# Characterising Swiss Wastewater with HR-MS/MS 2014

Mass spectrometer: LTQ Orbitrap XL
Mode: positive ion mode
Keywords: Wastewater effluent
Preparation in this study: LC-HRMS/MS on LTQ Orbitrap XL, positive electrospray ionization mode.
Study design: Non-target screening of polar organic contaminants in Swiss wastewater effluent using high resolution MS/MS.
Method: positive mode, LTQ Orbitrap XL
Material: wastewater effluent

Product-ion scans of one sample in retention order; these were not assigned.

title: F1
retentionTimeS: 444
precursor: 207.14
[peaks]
71.9172(0.088) 88.9518(0.056) 119.0712(0.051) 122.9347(0.071) 128.9554(0.158) 133.0059(0.061)
136.9705(0.100) 144.9888(0.069) 147.0518(0.073) 148.9946(0.095) 150.9876(0.213) 160.9756(0.204)
162.8803(0.055) 164.9595(0.306) 170.9489(0.059) 174.9675(0.114) 178.9771(0.240) 188.9656(1.000)
190.0828(0.075) 191.9637(0.085)
$$$$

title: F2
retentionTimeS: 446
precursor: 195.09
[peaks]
89.0057(0.063) 106.8731(0.053) 121.0198(0.091) 122.9750(0.071) 124.9985(0.156) 133.0369(0.069)
134.9664(0.287) 135.9136(0.047) 137.0051(0.055) 137.8501(0.904) 139.0024(0.114) 145.1243(0.067)
147.0545(0.061) 149.0288(0.227) 152.9842(0.241) 158.9957(0.043) 162.9807(0.092) 164.9446(0.048)
166.9866(0.246) 176.9693(1.000) 177.9408(0.293)
$$$$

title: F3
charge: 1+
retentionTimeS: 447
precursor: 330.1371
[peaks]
217.1143(0.043) 256.9731(0.050) 258.9878(0.049) 269.1437(0.055) 271.1390(0.109) 272.1115(0.085)
273.1537(0.124) 285.0282(0.275) 286.9599(0.117) 295.0553(0.048) 299.1306(0.059) 303.0603(0.144)
312.9522(1.000) 314.0297(0.059) 315.9097(0.094)
$$$$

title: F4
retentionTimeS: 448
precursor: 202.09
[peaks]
124.0056(0.080) 134.0831(0.052) 145.8282(1.000) 155.9647(0.116) 158.8819(0.050) 160.1168(0.065)
169.9797(0.104) 173.1350(0.065) 174.0276(0.219) 183.8866(0.322) 184.9735(0.177)
$$$$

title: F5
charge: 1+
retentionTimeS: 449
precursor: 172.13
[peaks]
72.0061(0.082) 88.9259(0.438) 89.9770(0.317) 92.9442(0.125) 113.9182(0.081) 126.0761(0.111)
127.9006(0.299) 128.9108(0.059) 129.9427(0.316) 139.0966(0.080) 143.9429(0.183) 153.9001(1.000)
155.0624(0.500)
$$$$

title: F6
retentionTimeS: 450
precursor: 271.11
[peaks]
156.9941(0.056) 181.9960(0.153) 208.9382(0.404) 210.8978(0.049) 225.0235(1.000) 225.9441(0.254)
226.9837(0.071) 228.9048(0.048) 235.0376(0.048) 243.0332(0.074) 253.0041(0.889) 253.9527(0.135)
256.0861(0.062)
$$$$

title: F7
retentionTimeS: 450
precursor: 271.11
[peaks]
66.9201(0.041) 72.9664(0.044) 80.8765(0.046) 119.9589(0.044) 128.8420(0.049) 139.0559(0.046)
155.1995(0.053) 169.1014(0.062) 172.0152(0.052) 180.0805(0.075) 182.0953(0.064) 208.0753(0.084)
209.0830(0.328) 214.0852(0.104) 225.1020(1.000) 234.1131(0.047) 253.0725(0.081) 253.1232(0.064)
256.9666(0.047) 260.1292(0.049) 260.2157(0.046)
$$$$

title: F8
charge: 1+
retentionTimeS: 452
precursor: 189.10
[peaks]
89.8995(0.098) 113.0163(0.041) 118.9776(0.100) 129.0297(0.105) 130.9659(0.058) 133.0429(0.210)
142.9242(0.380) 144.9727(0.184) 145.9801(0.090) 146.8998(0.514) 156.8414(0.099) 160.9661(0.989)
170.8921(1.000) 171.9415(0.215) 173.8740(0.106)
$$$$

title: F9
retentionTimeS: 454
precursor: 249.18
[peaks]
174.9056(0.071) 182.0095(0.068) 184.8870(0.071) 186.9253(0.051) 189.0831(0.129) 193.0598(0.041)
202.9816(0.281) 205.0397(0.094) 207.0375(0.134) 212.9600(0.065) 216.9214(0.042) 220.9707(0.106)
230.9931(1.000) 231.9519(0.575)
$$$$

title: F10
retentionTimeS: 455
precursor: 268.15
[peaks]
101.9888(0.050) 189.9934(0.051) 190.9577(0.055) 192.9528(0.938) 197.0553(0.045) 207.0377(0.054)
208.0629(0.074) 211.7561(0.045) 221.9596(0.129) 222.9366(0.042) 224.0318(0.113) 226.0499(0.093)
232.1513(0.070) 233.0595(0.266) 236.0090(0.071) 236.9386(0.095) 239.1301(0.058) 240.0112(0.261)
249.9328(0.887) 250.9417(1.000) 253.1098(0.095)
$$$$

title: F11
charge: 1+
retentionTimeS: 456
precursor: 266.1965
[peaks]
101.9758(0.137) 120.8549(0.049) 130.9514(0.043) 131.9843(0.043) 178.9346(0.054) 192.9232(0.737)
193.8997(0.113) 197.0354(0.056) 204.1627(0.056) 222.0322(0.345) 224.0143(0.062) 224.9938(0.092)
226.0715(0.126) 233.0314(0.107) 235.8517(0.068) 236.8835(0.120) 239.1589(0.058) 239.9880(0.274)
250.0271(1.000) 250.9465(0.763) 253.0149(0.127)
$$$$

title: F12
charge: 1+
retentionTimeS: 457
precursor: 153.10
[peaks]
68.9794(0.043) 70.9782(0.105) 80.9739(0.044) 83.9379(0.264) 94.9499(0.178) 106.9800(0.169)
108.9020(0.106) 110.8694(0.258) 123.0283(0.060) 125.0492(0.234) 134.9843(1.000)
$$$$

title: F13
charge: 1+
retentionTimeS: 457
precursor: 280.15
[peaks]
96.0468(0.040) 174.1349(0.049) 190.0351(0.056) 198.1493(0.065) 202.1430(0.052) 205.9236(0.047)
211.9836(0.125) 216.0586(0.137) 220.0511(0.127) 221.9530(0.075) 224.0910(0.077) 232.9525(0.041)
233.9894(0.421) 234.9896(0.069) 236.1479(0.106) 236.9627(0.051) 238.0057(0.205) 244.8837(0.063)
248.0944(0.451) 250.0617(0.046) 252.1264(0.160) 261.9556(1.000) 262.9549(0.204) 265.0808(0.076)
$$$$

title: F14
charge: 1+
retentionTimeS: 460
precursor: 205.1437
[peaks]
88.9316(0.049) 104.9239(0.076) 118.9035(0.056) 121.0546(0.058) 129.0206(0.133) 132.9568(0.123)
136.9158(0.084) 146.9858(0.121) 148.8745(0.102) 150.0495(0.041) 151.0737(0.205) 161.0517(0.199)
163.0970(0.042) 164.0281(0.090) 165.0146(0.210) 171.0935(0.066) 174.9897(0.158) 176.9331(0.350)
179.0779(0.175) 188.9020(1.000) 189.9126(0.099) 191.9797(0.094)
$$$$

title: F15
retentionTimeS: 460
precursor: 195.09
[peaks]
88.9386(0.093) 108.9515(0.043) 109.8794(0.061) 123.0331(0.064) 125.0710(0.225) 127.0182(0.055)
133.0415(0.098) 135.0064(0.137) 136.9740(0.114) 137.9359(1.000) 138.9021(0.179) 148.9522(0.266)
150.9946(0.081) 152.0479(0.217) 152.9286(0.560) 158.8988(0.081) 162.9331(0.129) 166.9775(0.433)
167.9694(0.115) 176.9608(0.867) 177.9414(0.054)
$$$$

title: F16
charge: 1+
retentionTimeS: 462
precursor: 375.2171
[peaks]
146.9052(0.232) 161.0125(0.083) 185.1121(0.068) 200.9304(0.074) 233.0525(0.075) 235.1002(0.069)
237.0525(0.211) 238.9896(0.125) 250.9445(0.083) 253.1017(0.171) 254.9555(0.073) 265.1201(0.078)
277.0485(0.100) 279.0685(0.125) 281.0258(0.167) 293.2079(0.071) 295.0335(0.095) 297.1576(0.096)
303.0464(0.100) 313.0614(0.090) 315.1549(0.072) 321.1015(0.342) 328.9846(0.164) 331.1068(0.097)
338.9959(0.209) 356.9978(1.000) 358.0727(0.167) 359.9847(0.083)
$$$$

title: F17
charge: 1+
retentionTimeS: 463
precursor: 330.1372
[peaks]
224.9740(0.081) 243.0342(0.064) 267.0887(0.061) 271.1092(0.076) 273.0934(0.050) 285.0215(0.188)
287.0410(0.087) 289.0808(0.059) 295.0479(0.089) 298.9485(0.137) 303.1238(0.083) 313.0108(1.000)
313.9489(0.128)
$$$$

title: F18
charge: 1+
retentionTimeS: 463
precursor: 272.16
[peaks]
105.0373(0.074) 127.9046(0.042) 131.9612(0.052) 145.0099(0.052) 146.9785(0.324) 172.9661(0.047)
185.1080(0.053) 186.1218(0.077) 187.9515(0.061) 198.9673(0.141) 202.0902(0.204) 210.0504(0.040)
210.9287(0.048) 211.9794(0.085) 214.0667(0.088) 216.0795(0.043) 225.9981(0.075) 226.9977(0.044)
228.0919(0.043) 229.9687(1.000) 236.8622(0.091) 240.9542(0.044) 244.0228(0.159) 253.9960(0.962)
254.9886(0.169) 257.1114(0.062)
$$$$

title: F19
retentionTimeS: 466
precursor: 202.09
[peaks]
105.0356(0.042) 124.0211(0.051) 131.9499(0.074) 145.8877(1.000) 155.9372(0.486) 157.9661(0.072)
159.9703(0.175) 170.0818(0.056) 172.0677(0.057) 174.0049(0.271) 184.0186(0.350) 184.9538(0.264)
186.9616(0.134)
$$$$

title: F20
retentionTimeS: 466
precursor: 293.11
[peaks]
136.9536(0.076) 158.9269(0.083) 166.0009(0.045) 196.9331(0.489) 218.9976(0.041) 224.8916(0.166)
229.0155(0.090) 232.9812(0.186) 247.0755(0.135) 248.9992(0.051) 250.9480(0.052) 256.9964(0.109)
261.0033(0.048) 265.0965(0.088) 275.0038(1.000) 275.9194(0.583) 278.1249(0.064)
$$$$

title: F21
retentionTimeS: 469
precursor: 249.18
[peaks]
173.0488(0.051) 174.8769(0.066) 185.0117(0.063) 189.0178(0.128) 191.0568(0.043) 193.0171(0.057)
202.9948(0.264) 206.9607(0.060) 212.9715(0.052) 216.9948(0.064) 220.9869(0.088) 231.0085(1.000)
231.9409(0.075)
$$$$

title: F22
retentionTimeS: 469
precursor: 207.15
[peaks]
88.8712(0.055) 104.9661(0.061) 119.0005(0.171) 128.9610(0.093) 131.8289(0.051) 132.9640(0.124)
137.0371(0.143) 142.9374(0.043) 144.9721(0.067) 146.9111(0.161) 149.0551(0.152) 150.9987(0.269)
160.9561(0.228) 162.9038(0.131) 163.9158(0.174) 165.0738(0.369) 171.0549(0.071) 174.8673(0.259)
177.0419(0.090) 179.0531(0.265) 188.9088(1.000) 190.0634(0.092) 191.8758(0.055)
$$$$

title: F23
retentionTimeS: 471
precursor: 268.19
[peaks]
111.9363(0.106) 115.9470(0.049) 177.9467(0.042) 180.0682(0.089) 193.0006(0.122) 193.9463(0.220)
200.0305(0.042) 204.1712(0.056) 222.1429(0.211) 222.8912(0.050) 223.9180(0.043) 226.1203(0.112)
232.9064(0.172) 235.7766(0.050) 237.0132(0.110) 238.0809(0.073) 240.0879(0.193) 250.0037(1.000)
251.0486(0.728) 252.8672(0.088)
$$$$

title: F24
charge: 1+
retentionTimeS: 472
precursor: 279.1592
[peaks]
191.9546(0.086) 194.9151(0.045) 216.0528(0.981) 219.9040(0.179) 220.9036(0.079) 222.1216(0.082)
223.9863(0.053) 234.0258(0.274) 236.0945(0.109) 238.0532(0.128) 244.7755(0.054) 248.0124(0.604)
252.0089(0.203) 261.9968(1.000) 262.9719(0.592) 265.0061(0.101)
$$$$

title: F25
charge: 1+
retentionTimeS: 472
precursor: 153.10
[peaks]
56.9401(0.071) 80.9547(0.067) 83.9795(0.141) 92.9898(0.130) 94.9704(0.133) 107.0355(0.212)
108.0408(0.057) 109.0142(0.485) 110.9575(0.127) 124.9786(0.269) 135.0121(1.000) 135.9519(0.159)
$$$$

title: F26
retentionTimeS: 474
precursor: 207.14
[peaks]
71.9616(0.078) 88.9783(0.050) 118.9428(0.099) 128.9500(0.088) 132.9420(0.182) 136.9521(0.077)
144.9057(0.048) 147.0067(0.161) 148.9953(0.127) 150.9359(0.264) 161.0885(0.284) 163.0164(0.050)
163.9457(0.122) 164.9267(0.310) 171.1441(0.072) 174.9693(0.231) 178.9350(0.148) 188.9575(1.000)
189.8536(0.042) 192.0347(0.070)
$$$$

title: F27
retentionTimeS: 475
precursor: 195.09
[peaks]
88.8931(0.059) 96.0516(0.117) 107.0381(0.059) 110.9133(0.041) 118.9854(0.042) 120.9941(0.057)
122.8984(0.076) 124.9666(0.350) 133.0347(0.144) 134.9819(0.192) 137.0035(0.230) 137.8899(1.000)
139.0199(0.168) 149.0405(0.218) 151.0012(0.041) 152.0341(0.110) 152.9727(0.491) 158.9207(0.079)
162.9412(0.098) 166.9663(0.263) 176.9597(0.916) 177.9960(0.108) 180.0112(0.111)
$$$$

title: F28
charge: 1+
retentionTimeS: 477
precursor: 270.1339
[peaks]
111.9780(0.042) 146.9223(0.325) 177.9604(0.048) 186.1596(0.084) 198.0276(0.060) 198.9596(0.168)
200.1245(0.057) 202.0665(0.196) 212.0333(0.117) 212.8786(0.067) 214.0260(0.040) 215.1844(0.051)
216.0221(0.052) 225.9451(0.238) 227.2725(0.046) 228.1261(0.105) 229.9511(1.000) 239.8980(0.079)
243.9977(0.160) 254.0189(0.918) 254.9981(0.227) 257.1098(0.083)
$$$$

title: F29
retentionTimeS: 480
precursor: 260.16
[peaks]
153.8681(0.069) 161.0568(0.147) 190.1266(0.048) 200.9831(1.000) 203.9902(0.063) 213.9664(0.179)
216.0157(0.058) 218.1418(0.097) 224.9390(0.042) 227.8989(0.040) 231.9703(0.113) 241.9343(0.601)
242.9414(0.114) 245.1039(0.058)
$$$$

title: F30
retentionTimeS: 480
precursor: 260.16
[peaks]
62.0931(0.050) 68.0794(0.042) 88.9766(0.048) 121.0643(0.133) 159.0802(0.258) 161.0964(0.097)
182.0980(0.049) 182.1473(0.049) 200.1047(0.065) 201.1273(1.000) 214.1225(0.066)
$$$$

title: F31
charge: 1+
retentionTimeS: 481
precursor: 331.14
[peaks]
266.9896(0.070) 268.9809(0.041) 270.9729(0.061) 273.1507(0.059) 285.0109(0.211) 287.0098(0.077)
295.1356(0.056) 295.9182(0.048) 299.0290(0.062) 303.0844(0.091) 312.9954(1.000) 314.0113(0.135)
$$$$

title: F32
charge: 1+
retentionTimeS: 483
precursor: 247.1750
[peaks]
192.0010(0.098) 192.9774(1.000) 202.9724(0.090) 206.9312(0.105) 230.9642(0.390) 231.9172(0.045)
$$$$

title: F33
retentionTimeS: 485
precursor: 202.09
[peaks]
132.0430(0.043) 146.0081(0.304) 155.8370(0.116) 160.0417(0.056) 174.0448(0.111) 183.9911(1.000)
184.9473(0.060)
$$$$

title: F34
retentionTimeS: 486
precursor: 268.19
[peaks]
111.9619(0.064) 207.9444(0.048) 214.0835(0.090) 222.0211(0.152) 224.0495(0.062) 224.9670(0.061)
226.0425(0.108) 231.9309(0.122) 233.0006(0.171) 235.9964(0.071) 237.0556(0.040) 237.9422(0.046)
240.1072(0.203) 249.9689(1.000) 250.9600(0.778) 253.1731(0.054)
$$$$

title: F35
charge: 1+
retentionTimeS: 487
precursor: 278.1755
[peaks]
121.0742(0.095) 142.8373(0.150) 144.9716(0.074) 146.9443(0.175) 201.0814(0.143) 206.0938(0.071)
211.7853(0.042) 216.0085(0.134) 220.0984(0.096) 222.0680(0.063) 223.9394(0.076) 233.9441(0.154)
234.9784(0.054) 236.1272(0.122) 238.0622(0.129) 245.0680(0.086) 248.0274(0.304) 252.1029(0.167)
261.9972(1.000) 262.8619(0.303) 265.0266(0.082)
$$$$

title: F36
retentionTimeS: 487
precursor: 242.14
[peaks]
185.8827(1.000) 197.9098(0.188) 200.0788(0.097) 223.9483(0.100)
$$$$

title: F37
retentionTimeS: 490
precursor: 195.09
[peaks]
120.9567(0.059) 134.9256(0.137) 137.0219(0.177) 137.8883(0.562) 138.9888(0.143) 148.9543(0.225)
149.9906(0.113) 151.0281(0.058) 152.8974(0.799) 158.9128(0.051) 162.9749(0.083) 166.9213(0.194)
177.0207(1.000)
$$$$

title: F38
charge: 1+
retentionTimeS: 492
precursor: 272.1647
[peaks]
86.9014(0.058) 105.0128(0.043) 132.1031(0.064) 132.8982(0.136) 144.9243(0.068) 146.9880(0.249)
158.9097(0.055) 165.9381(0.147) 170.9639(0.055) 184.9417(0.075) 186.0889(0.508) 198.9639(0.126)
200.9842(1.000) 201.9728(0.144) 213.0044(0.047) 225.9732(0.087) 226.9944(0.497) 228.0152(0.047)
229.9968(0.718) 243.9791(0.092) 253.9641(0.264) 255.1482(0.047)
$$$$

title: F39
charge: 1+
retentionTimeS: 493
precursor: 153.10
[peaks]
77.0273(0.041) 83.9333(0.586) 92.9311(0.100) 94.9852(0.164) 109.0782(0.264) 111.9998(0.069)
120.9546(0.241) 124.9348(0.259) 134.9371(1.000) 135.8730(0.044)
$$$$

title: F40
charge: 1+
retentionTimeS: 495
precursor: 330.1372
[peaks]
257.0898(0.067) 267.0834(0.056) 271.0193(0.078) 272.9741(0.042) 285.0634(0.232) 285.9882(0.243)
287.0296(0.130) 289.1129(0.060) 295.0826(0.078) 296.0411(0.082) 299.1443(0.103) 303.1355(0.102)
313.0442(1.000) 313.8990(0.190) 316.1842(0.040)
$$$$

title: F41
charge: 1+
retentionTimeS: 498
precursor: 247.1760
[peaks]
118.9666(0.051) 174.9919(0.071) 185.0596(0.067) 187.0083(0.042) 188.9855(0.107) 191.9835(0.044)
193.0173(0.890) 202.9932(0.346) 204.9655(0.105) 206.9422(0.104) 213.0322(0.055) 221.0977(0.185)
231.0340(1.000) 232.0096(0.047)
$$$$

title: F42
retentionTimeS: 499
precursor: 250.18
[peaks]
132.9262(0.053) 146.9634(0.088) 180.1464(0.054) 190.0663(0.080) 190.8990(0.042) 191.9134(0.081)
192.9915(0.086) 193.9954(0.186) 203.0227(0.988) 203.9523(0.231) 208.0307(0.041) 217.9028(0.042)
222.1194(0.127) 231.9863(1.000) 232.9914(0.129) 234.7396(0.042)
$$$$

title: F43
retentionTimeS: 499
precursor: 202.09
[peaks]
97.9653(0.053) 104.9650(0.079) 106.9494(0.073) 118.9911(0.046) 122.9958(0.043) 124.0488(0.219)
127.0256(0.043) 127.9965(0.067) 128.9037(0.128) 132.0417(0.120) 142.0051(0.243) 145.8516(0.636)
155.9766(0.401) 157.0646(0.265) 157.9938(0.087) 159.0107(0.184) 160.0445(0.357) 170.0188(0.062)
173.9871(0.745) 175.0058(0.102) 183.9135(1.000) 185.0210(0.769)
$$$$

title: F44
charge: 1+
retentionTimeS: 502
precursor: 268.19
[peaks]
208.0303(0.047) 221.9985(0.145) 224.1574(0.067) 225.1145(0.046) 225.9863(0.258) 233.0798(0.118)
236.1052(0.069) 240.0584(0.072) 249.9609(1.000) 251.0109(0.222) 253.0459(0.093)
$$$$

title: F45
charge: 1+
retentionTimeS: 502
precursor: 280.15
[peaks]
117.0047(0.062) 120.9694(0.188) 142.8168(0.162) 146.0316(0.084) 150.1688(0.064) 181.9818(0.051)
192.9705(0.082) 194.0080(0.040) 208.1284(0.067) 212.0554(0.101) 216.8999(0.085) 220.1870(0.144)
221.2099(0.099) 222.0451(0.262) 224.1040(0.066) 234.0385(0.280) 234.9789(0.294) 237.1434(0.076)
238.2174(0.082) 243.9797(0.160) 245.0035(0.065) 247.9068(0.430) 251.1124(0.085) 252.0322(0.535)
262.0051(1.000) 262.9839(0.259) 265.1086(0.117)
$$$$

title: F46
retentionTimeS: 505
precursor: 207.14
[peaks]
71.8770(0.072) 122.9075(0.042) 129.0652(0.089) 133.0303(0.069) 136.9087(0.046) 144.9812(0.057)
146.9447(0.125) 149.1632(0.051) 150.9140(0.187) 161.0179(0.085) 164.9897(0.138) 174.9920(0.094)
178.9415(0.272) 188.9468(1.000) 190.0715(0.130) 191.9901(0.049)
$$$$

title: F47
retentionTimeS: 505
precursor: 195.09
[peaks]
135.0122(0.062) 135.8775(0.044) 137.8697(0.326) 138.9584(0.138) 148.8968(0.101) 150.9837(0.045)
152.0025(0.163) 152.9025(1.000) 163.0002(0.152) 166.9503(0.108) 177.0472(0.341)
$$$$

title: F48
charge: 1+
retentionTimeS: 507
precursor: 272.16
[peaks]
132.8864(0.158) 144.8338(0.042) 158.9901(0.068) 165.9468(0.141) 185.0651(0.055) 186.1295(0.384)
198.9922(0.094) 200.9516(1.000) 225.8439(0.061) 226.9572(0.532) 230.0734(0.061) 243.9952(0.054)
253.9754(0.250) 254.9769(0.079)
$$$$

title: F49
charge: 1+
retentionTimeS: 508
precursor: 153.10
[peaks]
83.0339(0.061) 83.9807(0.892) 92.9707(0.451) 95.0587(0.232) 96.9698(0.323) 109.0316(0.148)
120.8831(0.059) 125.0939(0.856) 134.8928(1.000) 138.9472(0.120)
$$$$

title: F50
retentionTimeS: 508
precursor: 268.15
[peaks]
116.0540(0.055) 131.0019(0.086) 189.0208(0.058) 191.2044(0.054) 192.1566(0.047) 195.0802(0.041)
196.0415(0.040) 196.8315(0.041) 210.1316(0.190) 211.9470(0.050) 222.0099(0.185) 223.0041(0.065)
224.1890(0.114) 225.9568(0.294) 232.1136(0.050) 233.1643(0.073) 236.0452(0.074) 236.9977(0.081)
239.9482(0.104) 249.9889(1.000) 251.0176(0.216) 252.9576(0.146)
$$$$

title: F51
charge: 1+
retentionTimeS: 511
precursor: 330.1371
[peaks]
193.0075(0.043) 200.9314(0.056) 242.9124(0.049) 251.0653(0.040) 252.8416(0.045) 257.0641(0.051)
271.1060(0.046) 272.9551(0.041) 285.0355(0.389) 286.0575(0.608) 287.0380(0.132) 295.1284(0.099)
296.1208(0.092) 298.9976(0.127) 303.0719(0.139) 313.0511(1.000) 314.0586(0.315)
$$$$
